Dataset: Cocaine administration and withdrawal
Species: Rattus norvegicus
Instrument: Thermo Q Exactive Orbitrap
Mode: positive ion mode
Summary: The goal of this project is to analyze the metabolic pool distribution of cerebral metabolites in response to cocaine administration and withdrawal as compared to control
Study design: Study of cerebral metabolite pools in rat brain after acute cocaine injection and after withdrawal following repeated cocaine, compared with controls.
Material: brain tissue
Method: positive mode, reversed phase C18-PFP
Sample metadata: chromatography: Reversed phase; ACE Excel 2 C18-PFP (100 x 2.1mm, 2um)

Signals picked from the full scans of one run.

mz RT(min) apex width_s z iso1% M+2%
186.0 2.53 2.0e6 3 - - -
170.2 2.53 1.8e6 2 1 13 -
336.7 2.53 1.1e6 2 1 36 10
359.0 2.53 4.4e5 2 - - -
360.0 2.53 2.0e5 3 - - -
442.4 2.53 2.0e5 3 - - -
191.2 2.53 1.6e5 2 - - -
447.4 2.53 1.6e5 2 - - -
364.1 2.53 1.5e5 2 - - -
151.2 2.53 1.0e5 3 - - -
168.3 2.54 1.4e6 2 - - -
352.9 2.54 7.6e5 2 1 27 8
335.6 2.54 3.9e5 2 - - -
352.0 2.54 2.9e5 2 - - -
573.8 2.54 2.4e5 2 - - -
375.0 2.54 1.5e5 2 - - -
574.9 2.54 1.5e5 2 1 44 -
446.9 2.54 1.3e5 2 - - -
577.0 2.54 1.0e5 3 - - -
597.9 2.55 2.8e5 3 1 29 -
643.7 2.55 1.6e5 3 - - -
261.2 2.55 3.4e5 2 1 17 -
444.7 2.55 2.0e5 2 - - -
689.3 2.55 1.1e5 2 - - -
185.1 2.56 5.9e6 3 - - -
368.8 2.56 2.3e6 2 1 18 4
202.0 2.56 1.0e6 3 1 11 -
368.1 2.56 4.9e5 2 - - -
390.8 2.56 2.1e5 3 1 27 -
385.0 2.56 1.8e5 2 - - -
207.1 2.56 1.3e5 3 1 16 -
605.9 2.56 1.2e5 3 1 56 27
201.3 2.57 2.8e5 3 - - -
385.8 2.57 1.6e5 2 1 27 -
592.1 2.57 1.0e5 3 - - -
531.5 2.58 1.1e5 5 1 34 -
398.9 2.58 1.0e5 3 1 21 -
524.0 2.59 2.3e5 2 1 16 -
599.6 2.59 1.3e5 2 1 29 -
415.7 2.60 1.6e6 2 1 17 3
357.0 2.61 1.2e6 2 1 22 3
567.1 2.61 3.7e5 2 - - -
414.0 2.61 2.7e5 2 - - -
95.7 2.61 1.5e5 4 - - -
401.8 2.61 1.2e5 3 - - -
453.8 2.61 1.0e5 3 - - -
235.2 2.62 4.9e5 2 1 18 3
344.2 2.63 3.8e5 2 1 17 -
190.1 2.63 1.4e5 6 - - -
375.1 2.64 1.0e5 2 1 29 -
195.9 2.66 1.5e5 6 - - -
302.3 2.67 2.4e5 2 1 17 9
429.8 2.67 2.1e5 2 - - -
644.1 2.68 2.3e5 2 - - -
449.9 2.68 2.1e5 2 - - -
200.1 2.69 3.9e7 2 1 9 30
362.0 2.69 2.9e6 3 1 16 -
398.7 2.69 1.1e6 2 1 34 -
364.0 2.69 9.7e5 3 1 16 6
400.7 2.69 6.2e5 2 1 26 18
398.0 2.69 1.6e5 2 - - -
347.9 2.69 1.2e5 2 - - -
350.9 2.70 1.2e5 3 1 23 -
559.5 2.71 1.3e5 3 - - -
699.0 2.72 2.4e5 3 - - -
656.6 2.73 1.3e6 2 1 4 1
525.5 2.73 6.2e5 2 - - -
874.9 2.73 3.5e5 3 - - -
149.1 2.74 1.2e5 9 - - -
373.1 2.74 1.5e5 3 1 24 -
495.7 2.75 6.4e5 3 - - -
660.4 2.75 2.8e5 3 1 16 -
245.1 2.75 1.6e5 2 1 18 10
643.2 2.76 2.5e5 3 - - -
539.1 2.76 3.6e5 2 1 29 10
536.1 2.77 1.5e5 4 - - -
161.0 2.77 1.2e5 2 - - -
178.1 2.77 1.2e5 2 1 20 -
166.1 2.79 2.7e5 9 - - -
655.7 2.79 2.3e5 3 - - -
388.2 2.79 4.5e5 2 1 18 6
652.2 2.79 1.2e5 3 1 20 -
492.2 2.80 5.5e5 3 - - -
970.2 2.80 3.1e5 4 - - -
648.6 2.80 2.1e5 3 1 14 -
656.2 2.80 2.0e5 2 - - -
486.5 2.81 3.8e5 3 1 5 -
808.6 2.81 2.1e5 3 - - -
550.3 2.81 1.0e5 3 1 21 -
510.0 2.82 5.7e5 3 - - -
679.1 2.82 1.7e5 2 - - -
679.5 2.83 2.4e5 3 - - -
339.2 2.83 1.3e5 2 - - -
377.2 2.83 3.8e6 2 1 21 3
752.6 2.84 2.7e5 3 1 16 12
532.6 2.84 1.2e5 4 - - -
674.7 2.86 1.9e5 2 1 24 -
236.0 2.86 1.9e5 2 1 19 -
570.6 2.86 1.1e5 2 1 19 -
506.5 2.87 4.4e5 2 - - -
500.6 2.87 1.0e5 2 - - -
666.9 2.88 1.4e5 3 1 44 -
811.0 2.88 1.9e5 6 - - -
373.1 2.88 1.5e5 4 1 28 -
972.9 2.89 3.6e5 4 1 27 -
375.2 2.90 1.2e5 2 1 40 -
486.6 2.90 1.2e5 2 - - -
244.0 2.90 9.0e6 2 1 14 -
246.0 2.90 8.2e6 2 1 10 1
488.6 2.90 2.1e5 2 - - -
818.1 2.90 1.1e5 4 1 49 19
96.0 2.91 3.3e5 4 - - -
440.8 2.91 1.2e5 2 - - -
439.8 2.91 1.1e5 2 - - -
197.1 2.92 2.3e5 2 - - -
196.0 2.92 3.5e5 4 - - -
641.9 2.92 1.4e5 2 1 28 -
432.2 2.94 4.4e5 2 1 19 5
702.2 2.94 2.2e5 2 1 9 -
877.2 2.94 1.3e5 4 1 50 -
799.0 2.94 3.9e5 2 - - -
599.6 2.95 9.2e5 4 - - -
798.7 2.95 2.2e5 4 1 63 -
479.8 2.95 1.7e5 3 - - -
638.5 2.96 1.3e5 3 1 46 23
794.1 2.98 1.6e5 5 - - -
794.5 2.99 2.5e5 4 1 13 -
279.1 2.99 1.1e5 2 - - -
596.0 2.99 6.9e5 3 - - -
214.1 2.99 2.0e5 2 1 24 -
595.2 2.99 1.2e5 4 - - -
237.1 3.01 1.7e5 2 1 20 -
95.8 3.01 1.5e5 4 - - -
713.8 3.04 1.8e5 3 - - -
616.8 3.04 1.4e5 3 - - -
771.0 3.04 5.6e5 3 - - -
476.3 3.06 4.2e5 2 1 23 6
813.6 3.09 1.6e5 2 - - -
376.1 3.09 2.3e5 3 1 26 -
160.2 3.09 2.0e5 2 - - -
139.2 3.10 6.2e5 2 1 9 -
171.0 3.10 1.3e5 3 - - -
267.1 3.10 5.2e5 2 1 16 9
234.1 3.11 2.8e6 2 1 13 2
217.1 3.11 1.6e6 2 1 11 2
449.6 3.11 2.6e5 2 1 20 -
239.2 3.11 2.1e5 3 1 18 -
454.9 3.11 1.7e5 2 1 15 10
795.5 3.11 1.2e5 3 - - -
796.0 3.13 1.4e5 3 - - -
568.9 3.13 1.3e5 2 1 18 -
95.5 3.16 1.3e5 10 - - -
736.6 3.16 1.2e5 3 1 24 -
520.3 3.18 3.1e5 2 1 27 7
587.9 3.19 1.4e5 3 1 38 12
145.2 3.25 1.3e5 43 - - -
248.0 3.26 1.2e5 2 - - -
564.3 3.28 2.6e5 2 1 27 10
151.2 3.31 1.7e6 2 1 16 3
150.3 3.31 2.4e5 3 - - -
197.0 3.32 1.1e5 5 - - -
608.3 3.36 2.0e5 2 1 31 10
313.2 3.36 1.8e5 2 1 24 -
96.0 3.37 3.7e5 6 - - -
184.2 3.37 1.0e5 3 - - -
470.0 3.41 3.9e5 2 1 29 -
453.4 3.41 2.9e5 2 1 30 -
475.4 3.41 1.6e5 2 1 25 -
130.2 3.42 1.0e5 2 - - -
166.2 3.44 1.0e5 3 - - -
597.9 3.44 1.9e5 3 1 52 25
652.3 3.44 1.2e5 2 1 39 -
199.0 3.45 2.4e6 3 1 15 -
360.1 3.45 2.4e5 3 - - -
204.1 3.45 2.1e5 3 - - -
448.8 3.45 1.3e5 3 - - -
181.2 3.46 8.7e6 2 - - -
198.0 3.46 8.0e6 3 - - -
182.2 3.46 2.3e6 3 1 14 -
180.3 3.46 1.4e6 3 - - -
360.8 3.46 8.6e5 2 - - -
203.1 3.46 7.4e5 2 - - -
361.8 3.46 3.7e5 2 1 24 9
594.9 3.46 2.6e5 3 - - -
595.9 3.46 2.6e5 2 - - -
359.7 3.46 2.5e5 2 - - -
596.9 3.46 1.9e5 3 - - -
383.9 3.46 1.5e5 3 1 24 9
382.1 3.46 1.3e5 2 - - -
179.3 3.46 1.0e5 3 - - -
604.8 3.46 1.0e5 2 - - -
603.8 3.46 1.0e5 3 - - -
377.5 3.46 6.4e5 2 1 36 10
135.2 3.46 3.4e5 3 - - -
382.9 3.46 2.6e5 3 - - -
593.9 3.46 1.9e5 3 - - -
376.5 3.46 1.2e5 3 - - -
250.0 3.47 1.5e5 2 - - -
255.2 3.47 1.2e5 2 - - -
445.9 3.47 1.1e5 4 - - -
186.1 3.50 1.4e5 14 - - -
357.2 3.51 2.0e5 3 1 10 -
389.2 3.52 1.3e5 2 - - -
96.0 3.53 3.3e5 9 - - -
204.2 3.56 1.2e5 3 - - -
994.9 3.56 1.0e5 2 - - -
379.3 3.58 2.8e5 2 1 27 -
884.8 3.58 1.1e5 3 1 19 25
402.0 3.65 1.1e5 2 - - -
392.8 3.65 1.0e5 2 - - -
401.3 3.66 3.2e5 2 - - -
280.3 3.66 1.7e5 3 1 19 -
836.5 3.66 1.1e5 3 - - -
182.9 3.68 2.0e5 3 - - -
168.1 3.68 1.9e5 4 - - -
150.2 3.69 5.9e6 2 - - -
151.2 3.69 1.3e6 3 1 12 -
299.0 3.69 6.2e5 2 - - -
167.0 3.69 6.1e5 2 - - -
300.0 3.69 3.1e5 2 1 22 -
172.1 3.69 1.9e5 2 - - -
395.2 3.69 1.1e5 2 1 40 -
181.9 3.70 5.0e5 3 - - -
298.2 3.70 2.5e5 2 - - -
166.4 3.70 1.6e5 3 - - -
429.9 3.70 1.2e5 2 - - -
149.3 3.70 3.5e5 3 - - -
423.4 3.71 2.1e5 2 - - -
414.9 3.71 1.1e5 2 - - -
180.1 3.73 6.1e5 3 - - -
163.2 3.73 2.3e5 3 - - -
772.4 3.73 2.0e5 3 - - -
901.1 3.74 4.4e5 3 1 12 -
676.0 3.74 1.3e5 3 - - -
773.1 3.74 1.1e5 3 1 21 -
445.3 3.76 3.1e5 2 - - -
445.9 3.77 1.3e5 2 1 13 -
243.1 3.78 3.1e5 3 1 18 -
171.2 3.79 2.1e6 3 1 11 -
341.0 3.79 1.9e5 2 1 21 7
929.9 3.80 1.3e5 3 - - -
467.3 3.82 2.3e5 3 1 14 10
467.4 3.82 2.3e5 3 1 15 10
96.1 3.83 3.9e5 4 - - -
320.0 3.84 3.9e5 3 1 28 9
300.1 3.84 1.3e5 3 - - -
334.2 3.84 1.0e5 3 1 33 -
319.0 3.85 7.3e5 3 - - -
301.2 3.85 5.1e5 3 - - -
603.0 3.85 4.7e5 2 - - -
604.0 3.85 4.6e5 2 1 53 19
302.2 3.85 3.3e5 3 - - -
602.1 3.85 1.8e5 2 - - -
303.2 3.85 1.3e5 3 1 31 -
324.3 3.85 1.2e5 3 - - -
626.0 3.85 1.2e5 2 - - -
489.4 3.86 3.0e5 2 1 15 -
318.2 3.86 2.0e5 3 - - -
625.0 3.86 1.1e5 2 - - -
480.8 3.86 1.1e5 1 1 46 27
195.9 3.86 3.1e5 44 - - -
147.1 3.89 1.3e5 7 - - -
511.4 3.90 2.9e5 2 1 9 -
212.0 3.91 2.0e5 3 - - -
306.2 3.91 1.1e5 4 1 23 17
96.8 3.93 2.3e6 120 - - -
533.3 3.94 1.9e5 2 - - -
220.0 3.94 1.5e5 3 1 25 -
534.0 3.94 1.4e5 2 - - -
366.3 3.98 6.3e5 2 1 23 4
555.5 3.98 2.8e5 2 - - -
95.7 3.98 2.6e5 2 - - -
96.1 4.00 3.8e5 1 - - -
577.5 4.02 2.5e5 2 - - -
599.3 4.05 1.2e5 2 - - -
600.1 4.06 1.1e5 2 - - -
212.0 4.08 5.8e5 2 - - -
139.2 4.08 3.2e5 3 1 12 -
195.2 4.08 2.4e5 4 - - -
213.0 4.08 1.7e5 3 1 18 13
420.5 4.08 1.2e5 2 - - -
211.2 4.08 1.1e5 3 - - -
621.5 4.09 1.6e5 2 1 14 -
870.0 4.10 1.0e5 1 1 37 -
643.5 4.12 1.3e5 2 1 19 -
435.1 4.12 1.3e5 2 - - -
426.3 4.13 1.4e5 3 1 29 11
449.8 4.14 1.4e5 2 - - -
102.2 4.17 3.7e5 115 - - -
464.5 4.17 1.8e5 2 1 17 -
687.5 4.17 1.2e5 2 - - -
479.1 4.20 2.3e5 2 - - -
493.9 4.23 2.1e5 2 - - -
508.5 4.25 1.9e5 2 1 9 -
523.2 4.27 2.4e5 2 - - -
198.1 4.27 1.9e5 3 - - -
524.8 4.27 1.1e5 2 - - -
90.2 4.27 1.0e5 114 - - -
96.1 4.29 3.4e5 3 - - -
537.8 4.29 2.5e5 2 - - -
552.5 4.32 2.2e5 2 - - -
567.3 4.33 2.2e5 2 - - -
568.7 4.33 1.2e5 2 - - -
582.0 4.35 1.9e5 2 - - -
596.6 4.38 1.7e5 2 - - -
611.2 4.39 1.1e5 2 1 25 30
96.0 4.41 3.0e5 6 - - -
95.6 4.42 2.7e5 2 - - -
242.0 4.47 1.6e6 2 1 14 6
225.2 4.47 7.5e5 3 - - -
256.1 4.47 2.1e5 3 - - -
256.9 4.47 1.5e5 2 - - -
465.4 4.47 1.1e5 2 1 25 -
247.2 4.47 1.1e5 3 1 20 27
255.8 4.48 1.6e5 2 - - -
226.1 4.48 9.3e5 2 - - -
199.2 4.48 3.7e5 2 - - -
227.1 4.48 3.3e5 2 1 20 -
209.2 4.48 3.3e5 2 - - -
210.2 4.48 1.2e5 2 - - -
198.9 4.49 1.9e5 41 - - -
408.3 4.56 2.1e5 2 1 29 8
256.0 4.69 3.7e5 2 1 15 6
239.2 4.69 1.9e5 2 - - -
158.2 4.71 4.2e5 2 1 14 -
198.4 4.71 1.2e5 4 - - -
396.1 4.73 1.7e5 2 1 15 4
279.2 4.77 1.7e5 2 1 27 -
991.0 4.81 1.1e5 3 - - -
981.8 4.82 2.3e5 3 - - -
945.7 4.82 1.5e5 4 - - -
851.7 4.82 1.5e5 3 1 49 -
904.2 4.82 1.4e5 4 - - -
969.4 4.82 1.2e5 3 - - -
964.1 4.82 1.1e5 3 - - -
926.8 4.82 1.1e5 3 - - -
907.9 4.83 2.3e5 2 1 30 -
938.8 4.83 2.1e5 3 - - -
998.4 4.83 2.1e5 3 1 53 -
994.9 4.83 1.7e5 3 1 99 -
958.7 4.83 1.7e5 3 1 51 -
198.8 4.83 1.6e5 13 - - -
946.3 4.83 1.5e5 2 - - -
920.0 4.83 1.4e5 4 - - -
913.3 4.83 1.3e5 4 - - -
896.1 4.83 1.3e5 2 1 44 -
928.3 4.83 1.0e5 1 1 44 -
918.5 4.83 2.2e5 2 - - -
952.2 4.83 1.5e5 3 - - -
962.1 4.83 1.4e5 2 - - -
976.1 4.83 1.3e5 4 - - -
976.9 4.84 1.7e5 2 - - -
878.6 4.84 1.5e5 4 1 50 -
225.2 4.85 3.5e5 2 1 16 -
992.0 4.85 1.1e5 3 - - -
969.3 4.87 1.3e5 3 - - -
827.0 4.87 1.2e5 4 1 41 -
936.8 4.88 1.4e5 5 1 18 -
967.1 4.88 1.2e5 2 - - -
95.4 4.89 1.2e5 11 - - -
95.8 4.90 2.2e5 5 - - -
209.2 4.94 5.2e5 2 1 17 -
468.1 4.97 2.6e5 2 1 26 -
473.5 4.97 1.0e5 2 1 24 -
95.5 4.99 1.1e5 4 - - -
195.1 5.03 1.2e5 2 - - -
95.9 5.05 1.9e5 4 - - -
306.2 5.05 5.7e6 2 1 17 2
289.0 5.05 9.0e5 2 1 16 3
311.3 5.05 6.1e5 3 1 19 -
288.3 5.05 1.8e5 3 - - -
145.2 5.05 1.3e5 11 - - -
217.1 5.05 1.0e5 4 - - -
333.9 5.06 1.0e5 1 - - -
341.9 5.09 2.6e5 2 1 22 -
540.2 5.09 2.5e5 2 1 34 8
246.1 5.11 1.2e5 2 - - -
278.0 5.11 1.2e5 2 - - -
195.9 5.12 1.0e5 17 - - -
324.4 5.13 1.2e6 2 1 26 5
323.5 5.14 2.3e5 2 - - -
346.3 5.14 1.6e5 2 - - -
337.3 5.16 2.1e5 2 1 25 -
332.1 5.16 3.2e5 2 1 28 -
164.9 5.16 1.8e5 20 - - -
612.3 5.17 1.3e5 2 1 45 30
198.2 5.19 1.0e5 21 - - -
196.8 5.21 1.4e5 22 - - -
378.2 5.23 1.3e7 2 1 21 4
361.1 5.23 3.6e6 2 1 19 2
383.3 5.23 1.7e6 2 1 24 4
279.1 5.23 2.8e5 3 - - -
329.9 5.23 2.4e5 2 1 23 -
313.1 5.23 1.2e5 2 - - -
289.0 5.23 1.2e5 2 - - -
360.5 5.23 4.2e5 3 - - -
335.2 5.23 1.4e5 3 1 25 -
301.2 5.23 1.2e5 4 - - -
329.3 5.23 1.1e5 2 - - -
334.0 5.25 1.6e5 2 - - -
